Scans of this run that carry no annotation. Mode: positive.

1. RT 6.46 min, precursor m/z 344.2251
# m/z,rel_int
93.0681,473
100.9194,271
104.0305,457
105.0325,674
119.0851,295
135.0457,450
163.0794,1000
164.0837,411
164.9784,279
171.0048,225
177.0547,155
181.0500,333
183.1048,527
185.0288,333
188.1287,388
254.2515,256
271.1227,372
301.1450,271
302.0179,302
302.1319,209
307.7032,47
325.2029,202
325.3213,395
327.2047,426
328.2032,310
342.2776,310
344.2222,147

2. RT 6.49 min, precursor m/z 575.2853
# m/z,rel_int
93.0527,154
125.0499,210
140.0629,194
161.1352,154
167.1045,154
172.1036,191
210.0927,198
221.1286,144
227.2043,213
279.1532,213
287.1463,160
295.6911,166
299.2431,154
302.1560,154
304.6769,182
309.1290,169
313.2340,154
325.1599,179
326.8145,160
367.2290,160
368.2888,191
371.2322,151
373.8067,147
385.2505,207
441.2865,182
459.2556,172
461.1874,160
476.8189,160
495.3195,301
495.4018,172
499.7741,160
504.3040,157
541.4963,207
573.3475,285
573.4185,176
575.2842,1000

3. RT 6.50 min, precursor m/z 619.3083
# m/z,rel_int
175.0790,90
185.1224,88
195.0654,93
209.0509,83
227.1912,73
227.2122,83
239.0796,76
242.1880,109
247.1289,76
257.2558,85
287.0352,73
313.9240,80
338.1014,95
341.2302,75
343.2161,85
346.2427,88
367.2710,100
417.2317,80
435.2522,88
451.1337,88
495.4196,109
499.3719,158
500.3765,109
515.3549,90
515.4452,144
521.0977,83
539.4630,93
559.3633,85
571.3264,92
580.2608,97
595.6323,126
598.3231,87
612.1781,73
616.2624,110
617.7784,132
619.3080,1000

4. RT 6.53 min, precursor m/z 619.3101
# m/z,rel_int
89.0674,315
101.0652,218
167.1354,284
177.1499,335
216.9332,244
231.0972,183
243.1170,259
274.8506,213
283.1082,228
293.1499,335
305.1629,178
305.1942,234
307.2013,244
317.2188,178
324.3253,228
338.1014,234
351.9552,254
393.4841,315
423.1853,198
431.9902,223
438.3183,244
473.2748,223
484.8659,183
498.2732,249
499.3621,345
499.4409,188
500.3699,315
529.0648,183
529.1973,239
535.3246,315
557.3857,320
559.0906,234
577.2431,193
600.4158,264
617.4066,203
619.3027,1000

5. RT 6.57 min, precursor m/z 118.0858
# m/z,rel_int
115.9603,175
118.0856,1000

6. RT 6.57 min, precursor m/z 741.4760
# m/z,rel_int
109.0969,532
125.0900,508
133.0869,516
156.0906,508
161.1201,492
169.1201,349
170.0625,381
173.0908,405
177.1129,405
185.0737,460
195.0932,428
223.1731,341
227.1253,405
227.9380,365
239.0919,333
265.1574,492
266.9070,428
267.1831,428
275.2001,524
358.2184,508
430.9043,516
465.3236,460
467.1580,405
483.3570,428
507.3578,365
559.1659,365
571.8682,333
577.2910,341
641.3553,357
644.5012,1000
645.4916,563
664.0003,341
685.4966,349
704.2458,444
722.4676,397
739.4673,357

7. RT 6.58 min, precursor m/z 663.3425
# m/z,rel_int
133.0846,352
143.1048,317
151.1115,400
177.1208,386
178.0772,503
193.1543,372
209.1113,303
211.1487,331
263.1400,310
271.1555,248
291.2335,310
299.2673,269
303.1971,269
308.8551,255
316.7198,414
349.1897,310
349.2417,414
368.1020,290
385.2350,276
389.1545,324
407.1741,435
408.9852,283
423.2467,262
459.3154,262
465.1493,400
468.7104,283
495.3444,407
499.2455,255
527.3469,290
549.3472,331
566.8402,269
587.0181,386
594.7933,365
612.3897,324
661.4260,372
663.3340,1000

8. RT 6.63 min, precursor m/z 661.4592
# m/z,rel_int
89.0591,753
125.1010,740
133.0685,610
141.0952,896
149.0874,714
169.2002,701
177.1313,636
227.1432,805
232.9593,714
235.1673,675
241.1897,597
243.1789,584
277.1723,766
297.2262,714
325.2171,597
327.2043,584
328.1490,636
344.2147,1000
359.2348,740
365.1822,922
418.8573,922
419.1421,714
435.3089,688
443.3852,805
447.2026,623
447.3203,597
467.3338,584
484.7562,740
535.3611,844
545.3591,688
570.3713,662
609.3734,831
609.4166,714
613.2912,623
658.3362,818
659.4741,740

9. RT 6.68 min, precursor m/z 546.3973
# m/z,rel_int
89.0617,440
104.1136,314
107.0818,365
110.0979,396
125.9675,396
159.1302,409
161.1251,447
169.1278,321
200.1174,358
201.1480,371
211.1289,384
221.1344,384
247.2029,528
253.1559,415
280.8981,503
289.0898,472
291.2262,403
339.2427,327
355.1284,327
359.2349,327
362.8952,333
379.7994,396
413.1889,415
415.1187,434
454.3016,321
457.9060,365
463.2731,327
469.3301,371
493.3579,566
522.2416,314
527.3741,384
528.3926,314
529.3699,729
530.3760,490
531.3735,616
546.3932,1000

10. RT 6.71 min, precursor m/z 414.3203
# m/z,rel_int
85.0984,249
89.0561,367
105.0712,220
107.0447,212
119.0850,229
121.0635,547
125.0343,294
127.1572,265
131.9746,192
132.9607,204
133.0891,229
140.0581,208
151.0967,212
159.1277,212
163.0815,192
165.0925,490
175.1815,286
211.9523,200
240.0056,216
251.8134,290
271.1505,604
272.1567,233
272.1624,216
283.2599,1000
283.2954,200
284.2736,188
297.2783,763
315.2143,208
328.3075,204
333.2957,188
356.1706,253
381.3312,224
397.2922,502
398.3008,449
411.9734,200
412.3426,224

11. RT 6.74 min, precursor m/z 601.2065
# m/z,rel_int
102.0669,200
140.0652,166
163.0789,121
183.1046,146
185.1574,115
194.0919,118
214.1139,132
226.8825,155
236.1011,127
245.0704,132
270.1872,144
295.1682,115
297.1832,169
307.8669,118
331.1664,169
343.1127,175
343.1716,130
347.8200,121
371.2205,155
381.0835,138
405.3106,141
415.2643,141
442.3225,183
479.1700,352
495.3174,130
520.3442,141
521.1290,152
531.3989,115
557.0333,197
581.2616,144
582.4678,189
585.4196,124
587.3499,127
594.4340,172
598.7117,231
601.2037,1000

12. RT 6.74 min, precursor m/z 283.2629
# m/z,rel_int
97.1057,1000
98.0680,563
113.0571,944
125.0961,873
137.0908,761
140.1499,774
147.1133,747
153.1267,437
163.1440,916
171.1373,676
191.2140,268
201.0211,493
205.1914,591
208.2267,873
213.1841,859
241.2297,239
243.1354,563
247.1974,423

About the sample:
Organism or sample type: Homo sapiens
Mass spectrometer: maXis
Study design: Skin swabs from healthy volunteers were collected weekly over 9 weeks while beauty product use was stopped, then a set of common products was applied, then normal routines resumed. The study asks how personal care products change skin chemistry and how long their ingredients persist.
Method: C18 positive ESI, maXis Q-TOF
Time: week 9
Treatment: personal products resumed
Clinical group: healthy
Material: skin swab, Arm
Data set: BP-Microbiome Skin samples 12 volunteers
